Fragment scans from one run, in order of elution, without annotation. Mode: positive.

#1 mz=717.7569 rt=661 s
# Ion m/z,Height
226.9608,5.2
648.1238,3.3
648.4637,7.1
648.7960,2.9
704.8854,2.5
706.7551,2.6
707.6865,4.0
707.8951,2.8
708.0978,4.2
714.0096,2.7
714.2462,3.9
714.5087,6.8
714.8400,3.1
714.9831,2.7
715.2456,3.2
715.5074,4.7
715.5829,2.7
715.7461,3.3
715.8271,3.2
715.8946,2.7
716.1661,3.3
717.7559,100.0

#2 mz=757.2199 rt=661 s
# Ion m/z,Height
226.9594,17.5
323.2076,30.7
324.2124,26.0
325.2202,13.2
380.2609,14.4
409.2774,17.1
438.3014,20.8
447.3030,13.2
467.3257,18.6
496.3451,17.6
505.3512,12.3
525.3664,14.9
554.3915,12.7
739.5208,34.5
739.7776,36.3
740.0223,32.4
740.2743,15.1
745.7045,12.2
753.5373,13.5
754.0337,52.1
754.2881,61.7
754.5286,100.0
754.7266,36.7
754.7838,36.4
754.9200,27.3
755.0330,22.9
755.2731,19.7
755.5295,25.3

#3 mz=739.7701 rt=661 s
# Ion m/z,Height
158.9706,4.5
226.9575,8.7
706.7567,5.6
718.0067,4.5
722.4907,5.3
725.0966,4.7
728.5114,6.3
736.0151,8.3
736.2646,11.5
736.5142,8.4
736.7376,4.4
736.9047,10.6
737.1082,10.3
737.3143,7.2
737.5170,23.3
737.6274,7.3
737.6880,5.9
737.7681,5.2
738.0117,8.9
738.2621,5.2
739.7728,100.0

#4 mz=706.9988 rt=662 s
# Ion m/z,Height
226.9614,14.5
365.1487,37.6
366.1525,7.2
648.1287,21.5
648.4633,10.8
648.7926,11.3
690.0699,12.2
690.2773,12.1
692.4969,7.3
696.0797,8.3
703.4952,16.1
703.6021,13.2
703.7446,8.7
704.0066,6.6
704.4988,12.1
704.6069,11.3
704.6771,15.2
704.8868,14.9
705.0022,7.9
705.0859,17.9
705.2821,8.7
707.0005,100.0

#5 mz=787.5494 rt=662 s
# Ion m/z,Height
764.2151,91.6
764.5521,100.0
764.8036,4.3
764.8842,62.2
765.2214,33.0
765.5552,14.1
765.8857,4.4
783.8967,7.5
784.2322,7.5
784.5633,6.4
785.5734,15.5
785.6270,10.0
787.5568,23.9

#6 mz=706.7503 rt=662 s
# Ion m/z,Height
158.9710,6.7
226.9616,24.7
365.1476,21.2
648.1248,13.0
648.4598,10.4
648.8015,12.0
690.0772,9.0
690.4850,5.0
696.0746,5.5
703.2379,8.3
703.5067,16.3
703.6021,11.3
704.4882,15.0
704.6081,6.2
704.6827,17.5
704.8304,5.4
704.8838,6.9
705.0129,6.6
705.0897,7.9
705.1776,6.6
706.7513,100.0

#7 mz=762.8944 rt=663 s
# Ion m/z,Height
226.9597,51.0
380.2578,49.8
409.2799,69.4
438.3006,75.1
467.3241,76.6
496.3468,89.1
525.3625,46.2
554.3918,45.1
728.7621,54.3
729.0147,51.0
737.5208,48.0
746.1151,50.0
759.5374,85.1
760.0160,64.9
760.5297,100.0
760.8687,52.4
761.0455,46.2
761.2763,60.4

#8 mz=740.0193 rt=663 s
# Ion m/z,Height
226.9599,11.3
265.9696,10.9
725.2955,9.0
728.5100,14.6
728.7629,8.9
736.2763,6.4
736.5169,14.3
736.7152,5.9
736.7670,8.1
736.8466,5.6
736.9077,19.3
737.0099,8.5
737.1136,16.6
737.2993,14.8
737.5200,21.1
737.6226,5.4
737.7549,14.8
738.0059,5.3
738.2616,7.9
740.0222,100.0

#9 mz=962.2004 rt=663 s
# Ion m/z,Height
960.6949,100.0
962.1991,20.9

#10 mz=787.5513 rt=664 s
# Ion m/z,Height
764.2161,92.1
764.5523,100.0
764.8853,65.5
765.2192,36.4
765.5530,16.7
765.8836,6.4
772.5405,5.7
783.8960,9.4
784.2316,9.7
784.5595,5.9
784.8969,4.3
785.5722,16.8
785.6332,8.3
787.5539,28.0

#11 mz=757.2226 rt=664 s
# Ion m/z,Height
226.9590,15.5
323.2067,37.2
324.2144,37.6
389.2645,11.6
409.2840,19.4
438.3048,18.0
447.3044,13.9
467.3242,22.4
496.3456,11.2
525.3646,14.5
525.8669,10.4
554.3890,10.5
739.5164,26.6
739.7770,33.9
740.0251,25.4
740.2738,22.0
753.5212,10.7
754.0338,64.6
754.2222,19.9
754.2855,82.1
754.5289,100.0
754.7249,35.3
754.7878,47.4
754.9149,25.0
755.0324,30.8
755.1237,10.8
755.2850,21.8
755.5391,29.1

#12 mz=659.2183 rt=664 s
# Ion m/z,Height
175.1407,8.5
233.1812,6.9
313.2102,16.3
317.1841,21.8
331.2241,8.1
389.2611,19.0
409.2795,9.5
409.7847,8.6
438.3014,10.4
447.3056,25.6
448.3091,7.4
467.3279,8.5
496.3429,9.8
505.3520,18.0
554.3844,7.7
563.3965,23.5
564.3966,8.1
621.4383,19.1
622.4424,9.6
655.8555,12.5
656.3544,12.7
656.4982,7.4
657.4567,19.6
657.5270,13.9
659.2180,100.0

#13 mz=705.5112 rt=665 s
# Ion m/z,Height
90.9804,10.9
158.9711,25.0
226.9597,100.0
227.9619,9.5
294.9485,8.3
362.9372,16.0
365.1496,42.3
648.1331,15.1
648.4636,12.4
690.0767,9.6
690.2805,8.8
702.4960,10.8
702.7394,9.1
702.8120,7.4
702.9985,18.1
703.1877,9.1
703.2466,11.9
703.5052,22.4
703.6076,21.7
703.9813,9.3
705.5112,90.9

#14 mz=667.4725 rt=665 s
# Ion m/z,Height
226.9600,4.6
648.1285,100.0
648.4626,94.5
648.7974,57.6
649.1276,12.1
649.4645,4.5
664.4899,7.1
665.4642,5.7
665.4995,4.7
665.5808,4.2
665.9708,4.5
667.4752,47.4

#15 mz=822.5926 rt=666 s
# Ion m/z,Height
226.9584,1.5
323.2064,3.5
324.2141,3.4
764.2125,2.7
764.5486,2.3
764.8896,1.6
787.5494,1.3
801.8036,1.3
805.5701,1.4
807.5591,1.2
809.0711,2.7
809.3174,3.7
809.5686,3.2
809.8246,1.7
810.0592,1.3
819.2448,1.4
819.5754,4.9
819.8198,2.1
819.9216,5.1
820.0707,9.6
820.2542,4.0
820.3230,16.7
820.5795,15.4
820.8274,9.4
820.9119,1.8
820.9948,1.3
821.0757,6.4
822.5953,100.0

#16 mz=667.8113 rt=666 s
# Ion m/z,Height
226.9599,6.9
648.1269,100.0
648.4636,97.5
648.7976,48.3
649.1314,18.8
649.4665,8.8
664.4854,6.0
665.4983,5.9
665.5806,11.7
665.9767,6.8
666.2263,5.0
667.8100,96.3

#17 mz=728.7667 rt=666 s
# Ion m/z,Height
226.9593,5.7
496.3480,5.2
705.5142,4.7
705.8450,4.8
706.5042,4.0
716.4887,5.8
716.8890,4.3
725.0309,4.4
725.2652,6.6
725.3076,5.5
725.5039,26.3
725.7049,8.9
725.9036,5.5
726.0070,7.1
726.1996,5.4
726.2515,5.0
726.5054,13.1
726.7594,6.4
726.9982,6.4
727.1974,4.5
728.7643,100.0

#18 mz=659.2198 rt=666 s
# Ion m/z,Height
157.1075,5.4
226.9600,6.2
313.2089,5.8
317.1824,27.1
318.1849,5.3
389.2630,12.2
438.2998,10.3
447.3131,20.4
467.3266,8.2
505.3526,7.9
554.3967,5.7
563.3888,11.0
621.4365,11.2
622.4532,6.5
655.5516,8.3
655.8463,5.4
657.4628,38.5
657.5201,13.9
659.2193,100.0

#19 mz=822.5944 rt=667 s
# Ion m/z,Height
323.2062,3.1
324.2115,3.9
467.3269,1.5
764.2109,2.3
764.5540,3.2
765.2278,1.6
787.0527,1.6
787.3054,2.1
787.5463,1.7
807.5513,1.6
809.0665,2.1
809.3298,3.1
809.5667,3.2
809.8182,2.4
819.0731,1.5
819.2456,1.5
819.5778,6.2
819.8235,2.5
819.9188,5.1
820.0754,10.9
820.2493,3.7
820.3238,14.2
820.5777,16.2
820.8281,8.0
820.9260,3.2
821.0760,6.5
822.5944,100.0

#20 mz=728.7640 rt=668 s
# Ion m/z,Height
705.8472,5.2
706.1807,4.0
706.5128,3.9
710.5018,3.8
725.0129,3.7
725.0920,5.9
725.1807,6.2
725.2773,8.1
725.5117,15.1
725.6949,9.7
725.7559,5.1
725.8911,6.7
726.0136,7.1
726.1888,5.2
726.2668,6.1
726.5132,13.2
726.7586,7.6
726.8617,4.3
727.0017,5.5
727.2018,3.8
727.2578,3.6
728.7656,100.0

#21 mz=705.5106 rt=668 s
# Ion m/z,Height
90.9790,12.1
158.9695,31.6
226.9591,100.0
362.9415,13.7
365.1472,26.9
366.1520,6.3
648.4681,5.2
690.2693,7.2
690.4835,8.5
702.4991,15.9
702.7596,11.3
702.9937,19.8
703.1700,7.1
703.2498,13.0
703.5120,22.7
703.6079,9.8
703.7407,11.4
705.5124,85.0

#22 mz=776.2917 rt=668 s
# Ion m/z,Height
117.0955,14.4
380.2608,18.0
409.2817,22.4
438.3032,24.5
438.8036,12.8
447.3065,16.0
467.3240,25.4
467.8237,13.8
496.3459,17.0
505.3481,18.1
525.3655,14.5
525.8685,15.1
554.3881,12.3
583.4100,13.3
621.4385,18.5
679.4772,17.2
737.5215,22.8
738.5204,12.1
763.5325,13.1
772.5323,26.0
772.7982,15.0
773.2267,11.8
773.5472,42.8
773.8817,37.2
774.0718,13.5
774.2180,23.6
774.5538,17.4
776.2977,100.0

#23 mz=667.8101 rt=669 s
# Ion m/z,Height
158.9693,2.0
226.9616,1.6
447.3047,1.0
496.3487,1.2
648.1262,18.9
648.2052,0.9
648.4635,18.2
648.7986,8.2
649.1299,3.3
664.4859,3.5
665.4888,2.1
665.5698,2.8
665.9716,2.4
666.2371,2.3
667.8102,100.0

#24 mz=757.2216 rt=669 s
# Ion m/z,Height
226.9581,11.8
323.2068,31.7
324.2144,25.8
325.2131,8.6
409.2813,7.5
438.3034,15.2
467.3225,8.4
554.3884,8.9
737.5183,7.2
739.5116,14.2
739.7687,21.6
740.0219,11.8
743.5230,7.2
753.5304,11.9
753.7786,7.5
754.0316,50.6
754.1145,10.9
754.2809,79.7
754.5328,100.0
754.7224,27.7
754.7805,45.9
754.9216,12.0
755.0334,20.7
755.1244,18.1
755.1989,8.1
755.2807,12.7
755.5280,17.1
757.2109,9.3

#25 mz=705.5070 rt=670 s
# Ion m/z,Height
90.9805,10.5
158.9715,21.7
226.9590,96.6
227.9625,6.3
294.9462,10.5
362.9406,12.3
365.1496,30.1
366.1551,8.0
690.0822,9.6
690.2726,5.6
690.4800,5.8
702.4808,9.3
702.7439,11.2
702.9308,5.8
702.9909,15.9
703.1736,11.4
703.2446,8.9
703.4960,11.9
703.6066,14.4
705.5126,100.0

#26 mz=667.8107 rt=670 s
# Ion m/z,Height
226.9585,1.2
389.2667,0.7
409.2822,0.7
438.3081,0.6
447.3101,0.7
465.3863,0.9
648.1283,5.9
648.4622,4.6
648.7959,3.4
649.1359,1.4
664.4894,1.2
665.4446,0.6
665.4902,0.9
665.5759,1.7
665.9650,0.9
666.2301,1.5
667.8105,100.0

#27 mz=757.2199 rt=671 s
# Ion m/z,Height
323.2071,20.3
324.2144,24.1
325.2202,8.6
409.2796,9.9
438.3037,11.8
467.3250,15.3
496.3480,12.0
525.3680,9.3
739.5211,14.3
739.7695,17.6
740.0229,12.7
740.2786,10.0
743.5163,8.1
745.9139,7.3
753.5344,13.7
753.7750,8.5
754.0333,44.0
754.2805,64.6
754.5311,100.0
754.7234,27.3
754.7825,43.8
754.9224,15.7
755.0319,20.7
755.1224,13.9
755.2002,7.4
755.2814,15.0
755.5294,14.0
755.6349,7.6

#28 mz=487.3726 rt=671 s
# Ion m/z,Height
90.9794,10.5
158.9728,12.0
216.9310,5.9
217.0847,3.3
226.9587,7.7
485.3591,5.4
487.3758,100.0

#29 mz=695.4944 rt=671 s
# Ion m/z,Height
158.9715,13.4
216.9301,23.0
226.9579,47.1
465.3872,12.1
648.1258,11.8
648.4617,12.7
669.4875,8.2
681.4844,8.4
691.8214,28.9
691.9874,20.6
692.1523,17.9
692.2411,14.2
692.4858,27.1
692.5938,17.0
692.7418,14.8
692.8287,24.3
692.9684,8.6
693.1618,26.4
693.2610,8.5
693.5018,27.0
693.5966,39.8
693.8409,8.5
695.4918,100.0

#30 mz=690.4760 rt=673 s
# Ion m/z,Height
216.9317,5.8
226.9585,9.3
666.8126,4.0
667.4750,83.8
667.8125,100.0
668.1463,66.7
668.4775,27.1
668.8090,12.3
687.2795,6.7
687.4719,5.0
687.5297,5.0
687.9864,11.6
688.2449,9.4
688.4882,11.3
690.4824,4.9

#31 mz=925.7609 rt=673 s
# Ion m/z,Height
226.9602,1.3
311.3062,0.9
312.3095,0.6
764.2190,0.6
792.5453,0.8
900.3042,0.6
900.6376,0.7
901.3165,1.0
904.9642,0.7
905.6476,0.7
921.8785,0.6
921.9754,1.3
922.3198,0.8
922.6394,1.9
922.8031,0.6
922.8985,1.0
922.9835,1.0
923.3203,1.0
923.3941,0.7
923.6591,2.3
923.9926,0.8
925.7589,100.0

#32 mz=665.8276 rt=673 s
# Ion m/z,Height
226.9598,19.6
351.2365,12.1
438.3036,16.7
467.3262,13.2
505.3511,11.6
525.3775,11.7
563.3973,12.1
621.4368,12.8
648.4574,12.4
662.4745,11.7
663.4825,100.0
663.6584,11.3
664.0732,12.8

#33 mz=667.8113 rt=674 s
# Ion m/z,Height
648.1274,0.6
648.4668,0.5
664.4838,0.5
665.5675,0.8
665.9736,0.5
667.8110,100.0

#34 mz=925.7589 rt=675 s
# Ion m/z,Height
99.0863,0.5
226.9602,1.4
311.3077,1.4
312.3102,0.9
362.9373,0.7
899.9622,0.5
900.6389,0.6
905.6393,0.6
905.9774,0.5
922.3141,0.9
922.6457,1.2
922.8578,0.6
922.8970,0.6
922.9905,0.6
923.1475,0.8
923.3206,0.9
923.6563,1.7
923.9971,1.0
925.7590,100.0

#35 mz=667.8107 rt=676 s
# Ion m/z,Height
621.4390,0.6
667.8102,100.0

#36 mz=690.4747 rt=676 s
# Ion m/z,Height
667.4749,89.6
667.8101,100.0
668.1448,64.6
668.4816,31.5
668.8133,13.0
688.4926,5.9

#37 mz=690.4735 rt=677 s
# Ion m/z,Height
667.4764,98.2
667.8102,100.0
668.1450,68.0
668.4790,35.6
668.8121,14.8
687.4673,8.0
687.9927,5.2
688.2397,5.5
688.4868,5.9

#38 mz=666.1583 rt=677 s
# Ion m/z,Height
226.9583,28.0
380.2580,22.0
409.2818,23.3
438.3029,25.0
447.3072,21.4
505.3513,15.9
525.3711,14.5
563.3914,16.2
621.4345,16.2
662.5645,14.4
663.4840,100.0
663.8544,14.3
664.4877,27.8

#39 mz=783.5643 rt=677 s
# Ion m/z,Height
764.2180,35.3
764.5494,41.8
764.8157,2.2
764.8857,28.3
765.0410,8.4
765.2186,14.3
765.2880,12.1
765.5434,14.8
765.7884,5.2
766.0439,3.9
766.3062,3.5
779.7964,3.1
779.8877,2.4
780.0549,3.7
780.2220,4.2
780.2902,2.6
780.5519,5.4
780.7378,2.3
780.8833,2.8
780.9307,3.9
781.1395,4.0
781.2201,3.3
781.3347,3.0
781.5557,7.2
781.7363,2.6
781.8914,5.6
782.0443,2.1
783.5617,100.0

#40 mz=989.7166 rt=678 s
# Ion m/z,Height
157.1076,0.7
186.1308,1.1
226.9575,1.6
362.9373,0.6
447.3069,0.7
621.4286,0.7
668.1438,0.5
679.4733,0.7
737.5200,0.5
853.5967,0.7
964.0185,0.9
964.6901,0.6
966.6573,0.5
967.3466,0.6
969.6809,0.6
985.6953,0.9
986.3560,0.6
986.7186,1.1
987.1706,0.7
987.7186,1.4
988.0403,1.1
988.1617,0.6
988.2107,0.8
989.7170,100.0

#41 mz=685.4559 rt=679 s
# Ion m/z,Height
667.4760,8.1
667.8110,6.6
668.1457,3.3
668.4785,0.8
685.4556,100.0

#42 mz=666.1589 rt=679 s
# Ion m/z,Height
226.9604,18.9
380.2569,18.3
389.2617,16.5
409.2831,22.4
438.3022,31.0
447.3084,22.4
467.3243,21.3
467.8232,18.2
495.2800,46.1
505.3503,24.4
551.3429,35.6
607.4094,24.3
621.4364,24.3
663.4827,100.0
663.6570,17.1
664.4832,48.6

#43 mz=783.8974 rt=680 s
# Ion m/z,Height
226.9599,1.6
653.7898,1.8
754.2741,1.8
764.2153,17.3
764.5502,19.4
764.8840,15.1
765.0439,3.7
765.2130,6.4
765.2929,6.4
765.5424,10.0
765.7896,4.8
765.8929,1.5
766.0389,2.3
780.0549,2.2
780.2153,1.9
780.5448,3.6
780.7452,1.7
780.8956,2.3
781.1525,1.7
781.2219,2.2
781.5478,4.5
781.6417,2.0
781.8983,3.4
782.2309,1.8
783.8981,100.0

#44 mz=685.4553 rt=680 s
# Ion m/z,Height
667.4738,6.4
667.8096,4.9
668.1450,2.3
685.4552,100.0

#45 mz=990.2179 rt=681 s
# Ion m/z,Height
226.9542,1.1
325.2049,0.7
430.9215,0.8
563.3936,0.7
621.4340,0.6
857.5848,0.6
970.3550,0.6
986.6499,0.7
986.7362,0.6
987.0392,0.9
987.3748,0.6
987.7143,1.4
988.0234,1.8
988.2092,0.6
988.3588,1.2
988.7102,1.6
990.2173,100.0

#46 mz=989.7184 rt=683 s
# Ion m/z,Height
117.0958,0.6
226.9556,1.5
447.3029,0.8
621.4449,0.9
679.4822,1.3
963.9929,0.6
964.3502,1.1
969.0037,0.7
985.7076,1.1
986.7143,0.8
987.0134,0.8
987.7098,1.3
988.0414,0.9
988.1833,0.8
989.7166,100.0

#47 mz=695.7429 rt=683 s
# Ion m/z,Height
90.9799,4.3
158.9688,7.5
216.9301,8.5
226.9584,16.1
551.3455,7.0
630.5552,5.7
663.4779,4.4
667.4753,9.0
667.8135,11.4
668.1459,7.6
669.4792,4.5
681.2689,5.6
681.4788,5.3
692.2353,8.5
692.4801,7.9
693.1570,7.1
693.2504,7.7
693.4827,8.1
693.5833,7.0
693.8306,5.2
694.1754,5.1
695.7437,100.0

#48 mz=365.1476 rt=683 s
# Ion m/z,Height
90.9797,75.3
158.9692,55.3
161.0237,4.6
226.9596,21.0
243.1061,8.7
365.1471,100.0

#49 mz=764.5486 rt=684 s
# Ion m/z,Height
101.0744,1.9
117.0959,1.2
226.9599,3.2
496.3506,1.4
728.7542,1.1
729.0115,1.1
746.5279,1.6
747.0201,2.0
750.2708,1.3
750.5298,1.2
754.5158,1.3
761.0395,1.3
761.2856,1.8
761.5327,4.1
761.6192,1.1
761.7867,2.3
762.0221,2.3
762.2122,1.7
762.2815,1.2
762.5358,3.6
762.8863,1.4
762.9334,1.4
763.0453,2.0
764.5494,100.0

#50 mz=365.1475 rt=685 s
# Ion m/z,Height
90.9799,71.1
158.9682,39.5
226.9599,8.0
243.1084,3.5
363.1870,3.5
365.1477,100.0

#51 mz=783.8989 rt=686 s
# Ion m/z,Height
438.3012,1.0
467.3206,1.0
525.3706,0.8
554.3861,0.9
754.5178,1.0
764.2169,4.2
764.5519,5.0
764.8812,2.7
765.0383,2.2
765.2131,2.0
765.2923,2.9
765.5391,3.2
765.7888,2.2
766.0421,1.2
780.2152,0.9
780.2860,0.7
780.5477,1.6
780.7811,0.9
780.8988,0.8
781.3488,0.7
781.5557,2.7
781.6447,0.7
781.9003,1.5
782.2284,1.4
782.2949,1.0
783.8972,100.0

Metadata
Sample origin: Homo sapiens
Acquired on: impact
Clinical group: type 1 diabetes
Method: C18 reverse phase, positive ESI, Bruker Maxis Impact
Material: feces
Extract: methanol-water (1:1)
Project: SEED Grants - - Fecal
Keywords: GNPS, SEED Grants, Metabolomics, Fecal
